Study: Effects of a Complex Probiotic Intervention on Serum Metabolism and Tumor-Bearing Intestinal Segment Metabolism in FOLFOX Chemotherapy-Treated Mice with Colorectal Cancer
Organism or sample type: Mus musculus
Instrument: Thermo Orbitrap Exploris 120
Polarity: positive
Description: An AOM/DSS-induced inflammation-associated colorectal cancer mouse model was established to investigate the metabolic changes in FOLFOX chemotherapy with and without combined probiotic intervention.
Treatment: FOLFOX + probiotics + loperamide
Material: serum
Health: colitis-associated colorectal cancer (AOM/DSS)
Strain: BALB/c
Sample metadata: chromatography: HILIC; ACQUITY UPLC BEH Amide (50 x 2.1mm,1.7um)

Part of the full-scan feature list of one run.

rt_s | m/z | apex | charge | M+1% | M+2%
137 | 206.118 | 1.1e5 | - | - | -
137 | 361.118 | 1.1e5 | - | - | -
137 | 148.039 | 1.1e5 | - | - | -
137 | 367.026 | 9.1e4 | - | - | -
137 | 267.059 | 9.1e4 | - | - | -
137 | 169.134 | 8.5e4 | - | - | -
137 | 351.053 | 7.5e4 | - | - | -
137 | 113.048 | 6.8e4 | - | - | -
137 | 402.285 | 1.5e6 | 1 | 21 | -
137 | 400.269 | 7.5e5 | 1 | 21 | -
137 | 474.225 | 2.5e5 | - | - | -
137 | 152.071 | 2.3e5 | - | - | -
137 | 365.161 | 1.6e5 | - | - | -
137 | 158.118 | 1.3e5 | - | - | -
137 | 508.304 | 9.1e4 | - | - | -
138 | 450.198 | 3.3e5 | - | - | -
138 | 510.356 | 3.1e5 | - | - | -
138 | 184.108 | 1.5e5 | - | - | -
138 | 150.077 | 1.3e5 | - | - | -
138 | 412.306 | 1.0e5 | - | - | -
138 | 328.212 | 7.1e4 | - | - | -
139 | 175.063 | 5.0e5 | - | - | -
139 | 348.156 | 1.1e5 | - | - | -
139 | 258.170 | 4.1e5 | - | - | -
139 | 359.229 | 2.7e5 | - | - | -
139 | 153.063 | 2.7e5 | - | - | -
139 | 285.131 | 2.3e5 | - | - | -
139 | 236.165 | 2.1e5 | - | - | -
139 | 294.170 | 1.7e5 | - | - | -
139 | 664.346 | 8.1e4 | - | - | -
140 | 258.109 | 4.2e5 | - | - | -
140 | 398.254 | 2.8e5 | - | - | -
140 | 87.092 | 2.5e5 | - | - | -
140 | 845.675 | 1.7e5 | - | - | -
140 | 554.346 | 1.2e5 | - | - | -
140 | 478.198 | 8.3e4 | - | - | -
140 | 139.915 | 7.5e4 | - | - | -
141 | 129.102 | 4.9e5 | - | - | -
141 | 87.055 | 2.6e5 | - | - | -
141 | 151.087 | 2.3e5 | - | - | -
141 | 304.177 | 2.1e5 | - | - | -
141 | 119.064 | 1.3e5 | - | - | -
141 | 108.048 | 1.2e5 | - | - | -
141 | 271.165 | 8.7e4 | - | - | -
142 | 398.192 | 2.5e5 | - | - | -
142 | 88.087 | 1.1e5 | - | - | -
142 | 224.128 | 9.4e4 | - | - | -
142 | 164.082 | 9.2e4 | - | - | -
142 | 292.949 | 8.6e4 | - | - | -
142 | 197.128 | 8.3e4 | - | - | -
142 | 250.038 | 7.6e4 | - | - | -
142 | 203.093 | 6.7e4 | - | - | -
142 | 130.098 | 1.1e6 | 1 | 5 | -
142 | 316.212 | 2.6e5 | - | - | -
142 | 112.087 | 2.2e5 | - | - | -
142 | 176.082 | 1.7e5 | - | - | -
142 | 817.644 | 1.5e5 | - | - | -
142 | 365.135 | 1.1e5 | - | - | -
142 | 292.158 | 8.6e4 | - | - | -
142 | 139.098 | 7.1e4 | - | - | -
142 | 412.267 | 6.7e4 | - | - | -
143 | 99.092 | 3.4e5 | - | - | -
143 | 260.053 | 3.4e5 | - | - | -
143 | 448.210 | 2.1e5 | - | - | -
143 | 263.139 | 1.4e5 | - | - | -
143 | 174.112 | 1.3e5 | - | - | -
143 | 156.102 | 8.6e4 | - | - | -
143 | 196.095 | 6.8e4 | - | - | -
144 | 332.243 | 2.6e5 | - | - | -
144 | 182.027 | 1.8e5 | - | - | -
145 | 244.079 | 6.5e5 | 1 | 8 | -
145 | 204.087 | 2.3e5 | - | - | -
145 | 366.228 | 1.4e5 | - | - | -
145 | 789.614 | 1.3e5 | - | - | -
145 | 126.055 | 1.3e5 | - | - | -
145 | 222.097 | 1.2e5 | - | - | -
145 | 172.063 | 1.7e6 | - | - | -
145 | 155.060 | 4.3e5 | - | - | -
145 | 245.099 | 1.9e5 | - | - | -
145 | 146.060 | 1.6e5 | - | - | -
145 | 154.061 | 1.3e5 | - | - | -
145 | 268.152 | 1.2e5 | - | - | -
145 | 187.097 | 1.1e5 | - | - | -
145 | 171.055 | 9.5e4 | - | - | -
145 | 162.112 | 9.3e4 | - | - | -
145 | 125.107 | 8.5e4 | - | - | -
145 | 85.029 | 8.2e4 | - | - | -
145 | 279.039 | 7.3e4 | - | - | -
145 | 223.118 | 7.1e4 | - | - | -
146 | 175.087 | 3.2e6 | 1 | 11 | -
146 | 192.113 | 2.9e6 | 1 | 13 | 1
146 | 191.095 | 5.6e5 | - | - | -
146 | 345.135 | 4.9e5 | 1 | 24 | -
146 | 330.227 | 4.0e5 | - | - | -
146 | 174.068 | 2.5e5 | - | - | -
146 | 326.146 | 2.0e5 | - | - | -
146 | 100.112 | 1.6e5 | - | - | -
146 | 156.068 | 1.4e5 | - | - | -
146 | 364.129 | 1.3e5 | - | - | -
146 | 161.071 | 1.3e5 | - | - | -
